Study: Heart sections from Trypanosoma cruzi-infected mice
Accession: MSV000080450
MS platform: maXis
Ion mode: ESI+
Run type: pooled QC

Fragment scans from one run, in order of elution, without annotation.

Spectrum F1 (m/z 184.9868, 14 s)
89.9425 : 6
90.9495 : 35
91.9536 : 5
93.9571 : 6
97.9703 : 9
102.9577 : 16
108.9604 : 10
113.9658 : 12
116.9742 : 100
117.9804 : 41
118.9438 : 11
118.9695 : 21
120.9434 : 6
126.9667 : 8
129.9774 : 5
131.9759 : 8
134.9877 : 6
136.9529 : 19

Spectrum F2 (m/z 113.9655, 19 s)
74.9399 : 9
90.9488 : 100
90.9740 : 5
92.9485 : 8
97.0243 : 5
100.9419 : 21
108.0108 : 10
108.9597 : 36

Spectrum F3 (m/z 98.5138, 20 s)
86.0067 : 17
87.0058 : 79
88.9791 : 16
90.9517 : 42
92.9542 : 13
96.0106 : 100

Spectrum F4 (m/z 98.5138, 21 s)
84.0035 : 31
87.0061 : 35
88.0051 : 10
88.9489 : 8
90.9498 : 53
96.0112 : 100
96.0504 : 5

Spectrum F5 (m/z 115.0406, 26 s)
82.0399 : 6
90.9494 : 100
92.9470 : 15
100.9445 : 44
102.9443 : 4
108.9591 : 28

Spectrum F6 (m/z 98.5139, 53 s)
87.0067 : 100
90.9512 : 68
96.0122 : 89

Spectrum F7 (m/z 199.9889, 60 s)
76.9294 : 17
90.9497 : 100
108.9593 : 27
117.9597 : 17
123.9443 : 17
125.0021 : 17
128.9532 : 16
129.9782 : 17
132.9609 : 47
136.9068 : 25
136.9335 : 18
139.9271 : 26
140.0736 : 21
146.9638 : 16
153.9577 : 34
154.9468 : 19
156.0530 : 17
158.9665 : 23

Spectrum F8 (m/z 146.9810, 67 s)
92.9371 : 14
110.9738 : 10
113.9660 : 4
114.9557 : 8
122.0204 : 7
122.9717 : 11
123.8465 : 5
123.9644 : 100
124.1510 : 6
135.9454 : 9

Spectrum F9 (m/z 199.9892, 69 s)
90.9484 : 100
96.9398 : 22
97.0088 : 17
107.9526 : 28
108.9611 : 45
113.9670 : 15
114.9575 : 16
114.9760 : 51
117.9502 : 17
125.9617 : 19
131.9738 : 26
132.9661 : 28
135.9463 : 33
146.9626 : 61
148.9827 : 22
153.9567 : 30
158.9611 : 23
176.9812 : 21

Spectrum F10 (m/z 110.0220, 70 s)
77.9750 : 5
77.9987 : 5
86.0087 : 5
87.0074 : 40
88.9541 : 3
90.9169 : 3
90.9502 : 13
96.0117 : 100
99.9504 : 12
106.0169 : 5

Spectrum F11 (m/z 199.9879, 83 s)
90.9488 : 100
100.9459 : 13
106.9934 : 20
116.9770 : 16
125.0008 : 12
125.9634 : 36
131.9753 : 32
132.9612 : 26
133.9695 : 14
135.9438 : 14
144.9989 : 13
146.9596 : 17
153.9562 : 20
158.9630 : 15
168.9914 : 13
177.9580 : 15
188.9310 : 12
194.9928 : 14

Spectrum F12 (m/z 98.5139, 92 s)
74.9560 : 9
77.9995 : 15
84.0043 : 6
87.0063 : 52
89.9387 : 11
90.9496 : 69
96.0116 : 100

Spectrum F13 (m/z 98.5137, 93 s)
77.9986 : 13
84.0039 : 17
84.0451 : 24
87.0052 : 44
90.9487 : 61
95.0125 : 17
96.0102 : 100

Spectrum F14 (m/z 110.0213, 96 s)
77.9995 : 25
87.0046 : 86
90.9482 : 18
96.0100 : 100
99.9498 : 10
100.9440 : 15
105.0154 : 28
106.0178 : 10

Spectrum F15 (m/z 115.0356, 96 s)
87.0061 : 4
90.9488 : 100
92.9506 : 4
101.9441 : 3
108.9594 : 29

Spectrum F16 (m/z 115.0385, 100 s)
74.9391 : 3
87.0226 : 5
87.0428 : 3
90.9491 : 100
96.0853 : 4
100.9435 : 17
108.9603 : 44

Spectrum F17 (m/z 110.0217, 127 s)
78.0023 : 17
86.0099 : 15
87.0069 : 100
90.9479 : 20
96.0115 : 89
97.0097 : 14
97.9578 : 18
99.9509 : 21

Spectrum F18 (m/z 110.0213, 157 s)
78.0014 : 14
83.0630 : 7
86.0076 : 7
87.0056 : 100
90.9479 : 22
96.0109 : 50
97.0139 : 8
105.0189 : 8
106.0050 : 6
106.0202 : 11

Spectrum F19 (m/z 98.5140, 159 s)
80.0350 : 14
84.0028 : 14
87.0073 : 100
88.9608 : 13
90.9478 : 50
93.0102 : 23
96.0102 : 77
97.0126 : 16

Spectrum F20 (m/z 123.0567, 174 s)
78.0351 : 24
80.0513 : 97
96.0465 : 35
123.0571 : 100

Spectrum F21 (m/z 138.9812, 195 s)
78.9278 : 11
82.0251 : 5
83.9531 : 11
85.9414 : 16
90.9051 : 13
90.9810 : 11
94.0616 : 11
96.8953 : 12
115.9704 : 8
116.9731 : 100
117.9566 : 10
119.0501 : 4

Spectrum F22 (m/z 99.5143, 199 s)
77.9489 : 22
80.0006 : 21
86.9915 : 22
93.9571 : 14
97.0108 : 100

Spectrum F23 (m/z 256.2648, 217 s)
74.9377 : 8
80.0668 : 11
85.1020 : 8
88.0785 : 15
89.0587 : 9
91.0592 : 10
95.0626 : 13
110.9556 : 8
116.9730 : 8
133.1011 : 11
135.9749 : 6
143.0921 : 13
160.0828 : 8
164.9720 : 11
184.9326 : 8
239.1575 : 7
256.2624 : 100

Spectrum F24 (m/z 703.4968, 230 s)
86.0951 : 12
95.0913 : 4
98.9865 : 5
104.1097 : 10
125.0027 : 23
133.1028 : 4
170.1543 : 3
176.0731 : 4
184.0744 : 82
185.0735 : 6
203.1302 : 4
311.2964 : 6
312.2996 : 9
339.2918 : 4
347.1791 : 3
403.1881 : 4
438.9009 : 3
703.4990 : 100

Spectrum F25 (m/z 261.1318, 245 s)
92.0356 : 15
92.9499 : 21
108.0518 : 12
158.0649 : 15
161.0986 : 13
162.0505 : 5
196.9726 : 11
229.8995 : 16
261.1317 : 100

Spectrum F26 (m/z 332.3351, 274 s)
90.9247 : 12
91.0564 : 100
92.0566 : 10
121.1241 : 11
124.0910 : 10
148.0862 : 9
179.9931 : 9
211.0706 : 9
215.1406 : 6
228.0202 : 9
240.2648 : 6
259.0901 : 7
270.2825 : 10
292.0657 : 11
309.1037 : 7
330.1538 : 5
330.3348 : 6
332.3363 : 15

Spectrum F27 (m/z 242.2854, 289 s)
107.9519 : 14
111.0382 : 12
113.0151 : 18
117.0714 : 8
119.0934 : 16
129.0469 : 37
145.0388 : 10
151.1212 : 5
159.0782 : 10
223.1660 : 9
225.1422 : 7
226.1095 : 9
242.2888 : 100

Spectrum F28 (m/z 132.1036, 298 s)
80.9410 : 5
86.0984 : 22
98.9536 : 18
108.9445 : 5
121.9677 : 100

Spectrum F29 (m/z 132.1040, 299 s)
86.0972 : 17
90.9361 : 3
98.9566 : 12
121.9665 : 100

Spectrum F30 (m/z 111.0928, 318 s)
77.0422 : 14
84.0466 : 17
87.0089 : 17
93.0336 : 11
97.0119 : 41
98.0077 : 19
106.0161 : 100
107.0150 : 15
111.0955 : 35

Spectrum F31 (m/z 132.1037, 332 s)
86.0989 : 46
97.0650 : 7
98.9515 : 7
121.9673 : 100
123.9646 : 9

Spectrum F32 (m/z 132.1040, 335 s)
86.0992 : 50
90.9375 : 4
121.9668 : 100
124.0493 : 5

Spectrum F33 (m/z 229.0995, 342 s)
80.0514 : 73
81.0541 : 8
93.0583 : 67
94.0646 : 11
108.0463 : 100
109.0511 : 5
122.0623 : 11
129.0705 : 4
130.0674 : 7
136.0794 : 12
151.9951 : 4
155.0697 : 10
156.0823 : 13
185.1133 : 8
212.0960 : 5
214.1127 : 24
227.1194 : 8
229.1019 : 17

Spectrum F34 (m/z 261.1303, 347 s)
92.9502 : 12
116.9771 : 9
128.0544 : 10
158.9700 : 12
161.1006 : 9
162.1085 : 12
163.0813 : 8
179.1334 : 13
190.0683 : 15
203.1716 : 6
238.1032 : 10
259.1183 : 6
261.1306 : 100

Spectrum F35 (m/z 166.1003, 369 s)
83.0626 : 38
101.0729 : 12
124.0887 : 100
125.0872 : 11
147.1908 : 6
166.0969 : 4

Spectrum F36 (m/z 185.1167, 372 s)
92.0501 : 8
93.0587 : 94
93.9599 : 12
105.9232 : 11
115.0544 : 20
116.9718 : 34
117.9774 : 11
118.9667 : 8
121.9548 : 5
141.0683 : 11
156.0845 : 10
162.9941 : 7
167.0577 : 12
185.1163 : 100

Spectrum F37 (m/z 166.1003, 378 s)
83.0658 : 53
107.0613 : 22
123.0790 : 17
124.0898 : 100
125.0557 : 6
125.0882 : 29
133.0562 : 12
142.0648 : 12
148.0863 : 14
149.0811 : 19

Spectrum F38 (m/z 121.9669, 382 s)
80.0489 : 5
80.9410 : 15
82.9402 : 2
92.9347 : 2
96.0409 : 3
98.9521 : 19
103.9587 : 3
108.9459 : 8
110.9141 : 1
114.0240 : 2
121.9665 : 100

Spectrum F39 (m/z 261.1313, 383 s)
93.0751 : 10
148.0775 : 8
160.1157 : 8
178.0834 : 5
179.1092 : 12
228.8989 : 7
261.1298 : 100

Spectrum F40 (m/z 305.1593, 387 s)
84.0508 : 24
84.0836 : 14
113.0614 : 14
114.0648 : 19
120.0909 : 14
164.0820 : 14
295.8264 : 12
303.1495 : 11
305.1583 : 100

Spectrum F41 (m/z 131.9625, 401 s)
80.9421 : 8
86.1009 : 30
97.0144 : 7
98.9514 : 5
107.0121 : 10
121.9656 : 100
126.9666 : 4
131.9631 : 19

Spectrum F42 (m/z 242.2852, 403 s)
79.0562 : 6
111.0362 : 6
128.9872 : 4
129.0488 : 31
130.0552 : 11
131.0466 : 9
145.0422 : 23
148.9727 : 7
150.1019 : 6
161.0959 : 7
162.9852 : 6
191.0283 : 4
199.1299 : 6
242.2852 : 100

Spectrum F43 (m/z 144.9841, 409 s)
121.9678 : 100
123.9662 : 12
131.9640 : 13

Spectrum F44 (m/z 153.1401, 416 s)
96.0818 : 18
134.0702 : 13
153.1399 : 100

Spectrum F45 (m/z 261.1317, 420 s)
133.0987 : 11
159.0930 : 8
165.0712 : 11
175.1062 : 14
176.0865 : 10
179.0706 : 9
189.1475 : 14
196.0838 : 11
218.1308 : 6
228.1731 : 14
241.1518 : 9
261.1291 : 100
